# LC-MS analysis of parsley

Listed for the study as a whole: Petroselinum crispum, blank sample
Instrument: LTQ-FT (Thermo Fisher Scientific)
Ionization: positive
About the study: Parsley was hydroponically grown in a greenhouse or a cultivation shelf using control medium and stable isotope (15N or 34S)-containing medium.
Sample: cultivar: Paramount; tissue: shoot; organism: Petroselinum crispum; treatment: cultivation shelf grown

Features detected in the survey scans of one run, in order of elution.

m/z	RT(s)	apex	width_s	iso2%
1030.5271	689	4.0e4	17	-
708.6363	689	3.9e4	15	-
527.0737	689	3.9e4	48	-
820.6202	689	3.8e4	13	-
561.1964	691	1.3e5	51	-
677.0215	691	1.3e5	51	-
700.6257	691	1.3e5	12	-
612.6468	691	1.2e5	49	-
616.6644	691	1.2e5	13	-
518.4639	691	1.2e5	51	-
848.6282	691	1.1e5	17	-
702.6230	691	1.0e5	13	-
786.5825	691	1.0e5	8	-
518.0908	691	9.3e4	46	-
563.8343	691	9.2e4	53	-
613.6918	691	9.2e4	54	-
518.8377	691	8.8e4	53	-
342.8609	691	8.7e4	17	-
1014.5541	691	8.7e4	15	-
1050.4981	691	7.8e4	13	-
784.5869	691	7.7e4	13	-
519.5869	691	7.2e4	54	-
954.5086	691	7.0e4	12	-
872.5435	691	6.6e4	10	-
559.4515	691	6.4e4	51	-
751.7718	691	6.2e4	54	-
479.8514	691	6.1e4	65	-
615.7919	691	6.0e4	48	-
1032.5263	691	5.9e4	13	-
520.3381	691	5.8e4	49	-
960.9607	691	5.6e4	46	-
840.1451	691	5.3e4	44	-
989.5437	691	5.3e4	10	-
652.7001	691	5.2e4	17	-
562.5122	691	5.0e4	53	-
327.6896	691	5.0e4	33	-
611.6054	691	4.2e4	44	-
905.5829	691	4.2e4	13	-
628.6729	691	4.0e4	19	-
449.9421	691	4.0e4	34	-
750.9874	691	3.9e4	46	-
609.5344	691	3.8e4	18	-
1124.1130	693	1.4e5	44	-
596.7433	693	1.3e5	15	-
583.7581	693	1.3e5	13	-
673.2218	693	1.3e5	49	-
835.6423	693	1.3e5	11	-
748.6438	693	1.2e5	48	-
1127.6355	693	1.1e5	42	-
585.7566	693	9.7e4	11	-
847.0666	693	8.8e4	53	-
1105.7292	693	8.7e4	24	-
922.5556	693	8.4e4	13	-
1125.8718	693	8.4e4	49	-
921.4486	693	7.8e4	22	-
839.1653	693	7.7e4	49	-
208.8841	693	7.4e4	21	-
716.7235	693	7.4e4	13	-
653.6984	693	7.3e4	15	-
542.7188	693	7.1e4	21	-
415.8352	693	6.6e4	9	-
1090.4811	693	6.2e4	12	-
428.8204	693	6.2e4	17	-
482.1015	693	6.1e4	53	-
520.7145	693	6.1e4	54	-
1005.5611	693	6.1e4	9	-
483.0723	693	5.9e4	53	-
374.8031	693	5.5e4	13	-
378.8047	693	5.3e4	21	-
294.8432	693	5.1e4	15	-
501.7951	693	5.0e4	9	-
766.6631	693	4.8e4	13	-
331.8737	693	4.8e4	12	-
448.5400	693	4.5e4	42	-
850.6245	693	3.8e4	15	-
517.3459	693	3.8e4	49	-
480.8132	693	3.7e4	53	-
1130.4633	695	1.4e5	13	90
680.7050	695	1.4e5	17	-
959.6795	695	1.3e5	51	-
751.6814	695	1.3e5	11	-
560.3225	695	1.3e5	49	-
966.5371	695	1.3e5	15	-
426.8223	695	1.2e5	13	-
499.7966	695	1.2e5	13	-
669.6725	695	1.2e5	15	-
1122.3599	695	1.1e5	49	-
932.5904	695	1.1e5	17	-
585.7106	695	1.1e5	10	-
481.1346	695	1.0e5	49	-
668.6736	695	9.6e4	15	-
462.7662	695	9.5e4	11	-
394.9145	695	9.4e4	36	-
610.5680	695	9.2e4	51	-
837.5960	695	8.9e4	19	-
753.6333	695	8.7e4	15	-
368.5876	695	8.6e4	12	-
780.6402	695	8.4e4	19	-
919.6053	695	8.1e4	9	-
752.6360	695	8.1e4	15	-
921.5591	695	8.0e4	13	-
460.7345	695	7.8e4	13	-
483.7216	695	7.6e4	51	-
801.6857	695	7.5e4	8	-
669.7172	695	7.4e4	11	-
737.6603	695	6.9e4	13	-
425.2940	695	6.8e4	15	-
671.9646	695	6.7e4	49	-
450.5053	695	6.7e4	46	-
885.6462	695	6.5e4	10	-
674.4835	695	6.3e4	39	-
564.7191	695	6.2e4	47	-
1216.4249	695	6.2e4	10	-
480.4922	695	6.2e4	51	-
1100.5136	695	6.0e4	13	-
560.7591	695	6.0e4	51	-
845.0770	695	5.9e4	51	-
921.6014	695	5.9e4	9	-
480.1716	695	5.6e4	53	-
1006.5191	695	5.4e4	12	-
544.7168	695	5.3e4	13	-
843.6661	695	5.3e4	13	-
841.1267	695	5.1e4	56	-
516.2327	695	5.1e4	51	-
822.6205	695	5.0e4	13	-
1134.4607	695	5.0e4	13	-
800.6867	695	4.9e4	13	-
519.9622	695	4.8e4	53	-
1003.5672	695	4.8e4	9	-
920.5597	695	4.5e4	8	-
611.7181	695	4.3e4	13	-
674.7438	695	4.2e4	11	-
790.6030	695	4.2e4	22	-
517.5941	695	4.1e4	36	-
748.6176	695	4.1e4	13	-
522.2262	695	4.0e4	28	-
564.2763	695	3.8e4	39	-
779.6416	695	3.8e4	20	-
670.7121	695	3.7e4	30	-
796.5826	695	3.7e4	21	-
846.0707	697	8.4e4	51	-
753.6794	697	7.8e4	9	-
769.6918	697	7.5e4	9	-
626.6746	697	7.3e4	19	-
584.7119	697	7.0e4	12	-
481.7787	697	6.8e4	53	-
837.6415	697	6.5e4	13	-
963.5282	697	6.2e4	17	-
717.7236	697	5.8e4	10	-
718.7219	697	4.4e4	10	-
755.6305	697	4.1e4	10	-
449.3801	697	3.7e4	38	-
559.8867	697	3.7e4	55	-
601.7688	699	1.2e5	7	-
685.7302	699	8.5e4	7	-
433.8459	699	6.9e4	7	-
517.8073	699	6.5e4	8	-
1105.7022	699	6.2e4	14	-
460.8568	699	5.9e4	7	-
552.8653	701	1.4e5	12	-
691.0777	701	1.3e5	12	-
628.7793	701	1.1e5	8	-
502.6061	701	8.7e4	15	-
302.9879	701	8.0e4	14	-
394.9094	701	6.3e4	13	-
376.8954	701	6.3e4	7	-
603.7670	701	5.0e4	8	-
474.8724	702	1.2e5	6	-
306.9493	703	1.0e5	6	-
465.0405	703	4.3e4	6	-
222.9883	705	1.2e5	9	-
490.9746	705	1.1e5	6	-
222.9872	705	5.3e4	9	-
369.0573	707	1.3e5	8	-
331.1013	707	1.1e5	5	-
565.1047	707	9.3e4	7	-
222.0291	707	7.5e4	10	-
705.1854	707	6.7e4	8	-
185.0316	707	6.3e4	7	-
393.9818	707	5.4e4	8	-
527.1488	708	1.0e5	10	-
502.6318	708	8.7e4	16	-
185.0323	708	7.4e4	7	-
368.0983	708	6.9e4	8	-
564.1459	708	6.2e4	7	-
425.3044	708	4.7e4	9	-
330.1423	708	4.5e4	9	-
1348.9178	708	4.4e4	11	-
460.7459	708	4.3e4	12	-
614.3239	710	1.3e5	9	-
813.2987	710	6.1e4	8	-
489.1926	712	1.2e5	9	-
614.3436	712	1.1e5	10	-
552.9113	712	1.1e5	9	-
691.1377	712	1.1e5	9	-
502.6481	712	6.7e4	6	-
1178.4318	712	4.2e4	7	-
651.2451	713	7.4e4	9	-
309.0581	713	6.7e4	11	-
1382.1736	713	6.4e4	46	-
